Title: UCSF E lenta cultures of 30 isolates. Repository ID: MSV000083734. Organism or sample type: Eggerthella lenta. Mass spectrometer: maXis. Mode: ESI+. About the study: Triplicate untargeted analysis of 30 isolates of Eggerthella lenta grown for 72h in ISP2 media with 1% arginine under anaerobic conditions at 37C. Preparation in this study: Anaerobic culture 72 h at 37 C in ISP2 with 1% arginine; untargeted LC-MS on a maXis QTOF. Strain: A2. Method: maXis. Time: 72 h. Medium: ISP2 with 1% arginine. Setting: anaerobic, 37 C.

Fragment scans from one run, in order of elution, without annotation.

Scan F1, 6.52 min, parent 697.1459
697.1468 : 100
209.0812 : 2
311.1798 : 2
695.1027 : 2
565.0825 : 2
230.0452 : 2
303.1505 : 2
417.0321 : 2
219.1384 : 2
695.4002 : 2
147.0652 : 2
421.9877 : 2
268.1204 : 2
150.0687 : 2

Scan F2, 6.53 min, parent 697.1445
697.1442 : 100
490.0580 : 2
224.0710 : 2
197.0757 : 2
359.0367 : 2
387.1617 : 2
417.0402 : 2
299.0637 : 1
287.0110 : 1
361.0314 : 1
310.1416 : 1
421.9988 : 1
636.1292 : 1
695.3383 : 1

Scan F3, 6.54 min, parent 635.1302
635.1292 : 100
225.0539 : 5
299.0691 : 3
297.0790 : 3
226.0427 : 3
285.0204 : 3
301.0540 : 3
567.3029 : 3
279.1218 : 2
283.0551 : 2
207.0311 : 2
268.9951 : 2
300.0638 : 2
329.1608 : 2

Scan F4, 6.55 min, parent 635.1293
635.1302 : 100
299.0785 : 6
633.4431 : 5
297.0660 : 4
285.0088 : 4
489.3942 : 3
223.0648 : 3
300.0736 : 3
169.1299 : 3
633.3272 : 3
250.1093 : 3
163.1493 : 2
199.0248 : 2
294.2216 : 2

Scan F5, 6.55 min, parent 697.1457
697.1458 : 100
137.0588 : 12
339.1426 : 9
695.0820 : 8
299.0605 : 8
208.0329 : 8
407.2327 : 7
149.0322 : 6
336.1804 : 6
471.2188 : 6
633.1104 : 5
517.1974 : 5
255.1210 : 5
84.9590 : 5

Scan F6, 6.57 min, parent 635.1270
633.4537 : 100
635.1320 : 47
123.0421 : 28
97.0635 : 24
633.3528 : 20
139.0390 : 17
137.0546 : 16
81.0690 : 15
186.9638 : 14
266.0194 : 14
225.1062 : 14
283.1475 : 14
283.1171 : 13
281.0526 : 13

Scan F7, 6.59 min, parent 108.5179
87.0050 : 100
77.9995 : 73
98.0135 : 51
90.0051 : 29
96.0061 : 29
81.0688 : 20
75.9459 : 17
89.0104 : 14
88.0029 : 14
99.9471 : 14
96.9954 : 6

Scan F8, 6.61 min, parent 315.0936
223.0646 : 100
225.0434 : 78
299.0618 : 40
207.0329 : 38
191.0007 : 26
224.0648 : 18
209.0132 : 17
226.0466 : 11
281.0508 : 11
227.0402 : 7
300.0641 : 5
248.9875 : 5
283.0272 : 5
208.0327 : 4

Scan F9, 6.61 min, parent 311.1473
225.0441 : 100
207.0334 : 57
123.0420 : 47
311.1441 : 33
209.0165 : 30
123.0782 : 29
309.1291 : 29
181.0821 : 27
252.1304 : 27
235.1351 : 24
95.0887 : 22
195.1023 : 22
211.1047 : 22
251.1288 : 21

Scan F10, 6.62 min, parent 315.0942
223.0661 : 100
225.0437 : 80
207.0335 : 55
191.0023 : 31
224.0650 : 22
299.0643 : 21
209.0136 : 18
281.0523 : 14
226.0423 : 12
300.0684 : 8
208.0362 : 7
227.0411 : 6
191.9991 : 6
192.9972 : 4

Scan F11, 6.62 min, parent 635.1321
635.1295 : 100
357.0706 : 5
99.0437 : 4
197.0801 : 4
412.0944 : 3
224.0676 : 3
123.0438 : 3
223.0929 : 3
108.0541 : 2
209.0356 : 2
297.0827 : 2
367.1728 : 2
179.0656 : 2
375.2868 : 2

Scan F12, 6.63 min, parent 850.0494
808.0042 : 100
809.0126 : 21
675.9788 : 16
694.0043 : 14
563.9707 : 10
246.9207 : 9
212.9160 : 8
309.1734 : 8
279.1618 : 7
235.1373 : 7
253.1096 : 6
305.2037 : 6
197.0826 : 6
187.9549 : 6

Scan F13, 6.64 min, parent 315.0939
225.0434 : 100
223.0645 : 72
207.0315 : 67
191.0030 : 36
209.0123 : 30
299.0613 : 28
226.0448 : 19
281.0509 : 12
227.0216 : 11
224.0680 : 11
208.0338 : 10
192.0051 : 9
265.0168 : 7
283.0367 : 6

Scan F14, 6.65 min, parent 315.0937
225.0429 : 100
223.0637 : 79
207.0329 : 54
191.0007 : 33
209.0143 : 30
224.0632 : 29
299.0620 : 27
226.0436 : 21
227.0333 : 16
266.9969 : 10
281.0530 : 10
208.0314 : 8
192.0010 : 8
265.0201 : 7

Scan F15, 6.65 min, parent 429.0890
359.0309 : 100
355.0721 : 27
429.0894 : 26
361.0289 : 22
91.0569 : 21
167.0534 : 20
227.1344 : 20
266.9967 : 19
165.9765 : 16
149.0440 : 14
341.0205 : 14
343.0198 : 14
427.3069 : 14
267.9994 : 13

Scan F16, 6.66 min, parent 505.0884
418.9939 : 100
400.9845 : 63
167.0558 : 47
149.0448 : 43
420.9891 : 32
420.0027 : 30
402.9719 : 29
489.0612 : 29
401.9888 : 25
147.0655 : 21
384.9564 : 16
385.9540 : 15
326.9664 : 14
386.9539 : 13

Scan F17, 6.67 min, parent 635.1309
635.1311 : 100
223.0643 : 2
225.0425 : 2
491.0486 : 2
191.0094 : 2
226.0443 : 1
163.0740 : 1
97.0649 : 1
343.0178 : 1
224.0669 : 1
433.0640 : 1
157.0192 : 1
633.4388 : 1
117.0584 : 1

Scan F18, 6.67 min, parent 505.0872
418.9942 : 100
400.9822 : 77
489.0625 : 39
384.9543 : 39
91.0570 : 28
419.9975 : 28
149.0442 : 26
402.9704 : 23
326.9627 : 21
167.0574 : 21
420.9938 : 18
401.9881 : 17
385.9553 : 16
403.9637 : 15

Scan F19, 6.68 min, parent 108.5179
87.0056 : 100
77.9985 : 52
96.0095 : 33
82.9964 : 11
80.0531 : 10
81.0717 : 7

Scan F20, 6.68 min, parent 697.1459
697.1444 : 100
137.0570 : 5
694.3427 : 4
85.0665 : 4
223.0651 : 3
565.0687 : 3
285.1335 : 3
325.1776 : 3
427.2449 : 3
135.0657 : 3
158.0501 : 3
239.1359 : 3
81.0662 : 3
301.0465 : 3

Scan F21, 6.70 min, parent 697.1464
697.1473 : 100
123.0421 : 5
255.1284 : 3
363.1954 : 3
479.0048 : 3
251.1214 : 3
476.9923 : 3
695.4059 : 3
223.0642 : 3
293.1768 : 3
112.0513 : 2
411.0910 : 2
209.0813 : 2
443.2199 : 2

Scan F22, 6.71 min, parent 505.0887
418.9942 : 100
400.9857 : 40
420.0020 : 30
384.9558 : 25
149.0444 : 24
147.0665 : 20
489.0516 : 19
402.9806 : 19
401.9860 : 19
490.0561 : 18
420.9909 : 15
385.9581 : 13
150.0446 : 11
326.9670 : 10

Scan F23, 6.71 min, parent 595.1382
299.0617 : 100
225.0421 : 71
355.0727 : 66
223.0639 : 49
297.0820 : 48
281.0509 : 39
207.0322 : 30
300.0627 : 24
282.0557 : 23
191.0008 : 19
209.0129 : 18
267.0019 : 17
357.0754 : 17
356.0686 : 15

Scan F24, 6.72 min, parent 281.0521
248.9922 : 100
267.0000 : 94
281.0510 : 82
265.0198 : 58
279.1182 : 28
221.1172 : 28
261.0312 : 23
153.0327 : 16
207.0345 : 16
249.9922 : 14
244.9731 : 14
266.0266 : 13
192.9779 : 13
127.0761 : 12

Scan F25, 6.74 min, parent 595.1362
225.0451 : 100
299.0618 : 90
207.0321 : 72
223.0656 : 70
355.0725 : 49
400.9820 : 42
281.0483 : 39
209.0101 : 31
224.0652 : 29
297.0777 : 27
265.0193 : 27
301.0591 : 27
208.0319 : 25
267.0041 : 24

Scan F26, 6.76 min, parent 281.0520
266.9991 : 100
265.0198 : 95
225.0432 : 61
205.0188 : 35
209.0079 : 32
191.0034 : 31
123.0793 : 30
129.0849 : 25
194.9950 : 25
95.0891 : 24
107.0858 : 24
92.0587 : 23
142.0981 : 22
192.9825 : 20

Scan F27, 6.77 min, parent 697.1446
697.1441 : 100
139.0780 : 9
123.0417 : 9
253.1019 : 8
165.0581 : 8
695.1069 : 8
121.0327 : 7
197.0782 : 7
222.0827 : 7
283.0468 : 7
566.3527 : 6
695.3283 : 6
355.1516 : 6
441.3330 : 6

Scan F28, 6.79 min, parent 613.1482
223.0668 : 100
355.0713 : 89
225.0436 : 78
429.0895 : 70
285.0123 : 70
207.0340 : 46
356.0720 : 46
267.0011 : 43
299.0634 : 42
373.0826 : 38
357.0714 : 30
430.0868 : 29
281.0487 : 29
359.0330 : 27

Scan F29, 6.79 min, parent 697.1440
697.1461 : 100
695.1051 : 4
113.0316 : 4
197.0824 : 3
207.0350 : 3
223.0961 : 3
351.2194 : 3
633.1060 : 3
354.0598 : 3
694.4064 : 3
565.0643 : 3
255.1262 : 2
343.0185 : 2
402.9661 : 2

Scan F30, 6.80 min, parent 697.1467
697.1393 : 100
149.0575 : 21
137.0611 : 16
695.3365 : 14
251.1221 : 13
329.1627 : 13
123.0439 : 12
195.0974 : 12
338.1219 : 12
271.1142 : 12
257.0963 : 11
395.1635 : 11
169.0852 : 11
222.0829 : 11
